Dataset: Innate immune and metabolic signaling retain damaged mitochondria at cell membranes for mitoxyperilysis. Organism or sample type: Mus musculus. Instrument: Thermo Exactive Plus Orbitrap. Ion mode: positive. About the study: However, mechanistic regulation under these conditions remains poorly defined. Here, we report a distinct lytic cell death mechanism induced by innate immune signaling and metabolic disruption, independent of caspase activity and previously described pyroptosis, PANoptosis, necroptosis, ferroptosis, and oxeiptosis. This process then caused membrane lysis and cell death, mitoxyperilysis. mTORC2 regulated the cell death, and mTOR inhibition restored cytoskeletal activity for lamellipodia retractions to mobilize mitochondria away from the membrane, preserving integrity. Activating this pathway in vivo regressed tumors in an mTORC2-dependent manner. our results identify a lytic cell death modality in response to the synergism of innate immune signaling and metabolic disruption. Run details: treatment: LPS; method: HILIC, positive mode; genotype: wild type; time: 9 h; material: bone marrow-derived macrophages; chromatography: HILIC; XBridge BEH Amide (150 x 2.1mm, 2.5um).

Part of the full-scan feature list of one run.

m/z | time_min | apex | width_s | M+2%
210.1598 | 42.79 | 4.6e5 | 27 | -
209.2009 | 42.96 | 6.0e5 | 15 | -
123.0790 | 43.00 | 3.6e5 | 15 | -
195.1854 | 43.04 | 1.6e6 | 12 | -
170.1286 | 43.08 | 1.3e6 | 147 | -
181.1697 | 43.12 | 1.8e6 | 12 | -
274.2734 | 43.16 | 1.8e6 | 22 | -
167.1541 | 43.24 | 2.7e6 | 17 | -
246.2422 | 43.32 | 7.2e5 | 20 | -
266.2220 | 43.32 | 3.5e5 | 17 | -
153.1385 | 43.36 | 2.6e6 | 20 | -
242.2837 | 43.49 | 9.5e5 | 15 | -
218.2111 | 43.61 | 4.5e5 | 17 | -
204.1493 | 43.65 | 3.5e5 | 22 | -
181.1697 | 43.89 | 5.6e5 | 24 | -
167.1541 | 44.18 | 1.0e6 | 34 | -
123.0790 | 44.30 | 7.4e5 | 15 | -
82.0525 | 44.30 | 4.2e5 | 17 | -
85.0396 | 44.38 | 3.6e5 | 15 | -
